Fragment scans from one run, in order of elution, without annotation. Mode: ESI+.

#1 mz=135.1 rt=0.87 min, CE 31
73.1, 15 | 88.1, 36 | 89.1, 100 | 93.1, 11 | 102.1, 8 | 107.0, 56 | 116.1, 7 | 117.1, 28 | 118.0, 6

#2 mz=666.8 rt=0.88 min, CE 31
204.1, 7 | 270.9, 21 | 324.9, 15 | 445.0, 23 | 461.9, 13 | 487.1, 53 | 488.1, 12 | 504.8, 10 | 508.2, 12 | 513.9, 6 | 532.2, 14 | 533.3, 36 | 550.2, 31 | 567.8, 4 | 602.8, 20 | 607.0, 5 | 622.2, 18 | 628.8, 24 | 648.2, 100 | 657.3, 24

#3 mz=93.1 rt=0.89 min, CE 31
57.2, 8 | 75.2, 100

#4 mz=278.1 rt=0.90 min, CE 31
260.1, 100

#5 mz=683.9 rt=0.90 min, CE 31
221.2, 8 | 249.1, 14 | 266.0, 3 | 267.2, 100 | 325.0, 36 | 333.4, 6 | 340.9, 28 | 358.6, 6 | 366.5, 7 | 370.4, 9 | 382.1, 9 | 402.6, 3 | 429.0, 75 | 464.6, 13 | 468.6, 7 | 486.5, 93 | 487.3, 8 | 502.7, 10 | 572.0, 5 | 586.2, 7 | 590.9, 12 | 633.7, 8 | 648.7, 22 | 666.5, 17

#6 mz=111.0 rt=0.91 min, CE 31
55.2, 8 | 67.0, 21 | 68.3, 10 | 69.2, 48 | 82.1, 8 | 83.2, 93 | 93.1, 100 | 94.0, 6 | 111.0, 26

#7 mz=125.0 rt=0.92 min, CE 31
68.1, 5 | 69.2, 14 | 79.2, 5 | 81.2, 17 | 82.2, 14 | 83.1, 7 | 95.1, 4 | 96.1, 14 | 97.1, 43 | 107.0, 100 | 108.1, 5 | 125.1, 9

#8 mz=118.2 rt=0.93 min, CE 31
72.3, 100

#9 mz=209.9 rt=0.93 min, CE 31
164.1, 100

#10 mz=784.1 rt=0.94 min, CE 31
271.1, 5 | 289.0, 8 | 324.9, 100 | 485.7, 7 | 486.7, 84 | 504.6, 6 | 648.8, 14 | 666.7, 8

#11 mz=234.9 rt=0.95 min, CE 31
118.1, 100 | 216.9, 9

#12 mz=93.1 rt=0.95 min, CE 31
57.1, 18 | 75.1, 100

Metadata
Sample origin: Rattus norvegicus
Mass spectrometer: Thermo Q Exactive Orbitrap
Study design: Study of cerebral metabolite pools in rat brain after acute cocaine injection and after withdrawal following repeated cocaine, compared with controls.
Method: positive mode, reversed phase C18-PFP
Material: brain tissue
Sample: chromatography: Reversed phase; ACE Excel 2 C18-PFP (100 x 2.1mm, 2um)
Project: Cocaine administration and withdrawal
Accession: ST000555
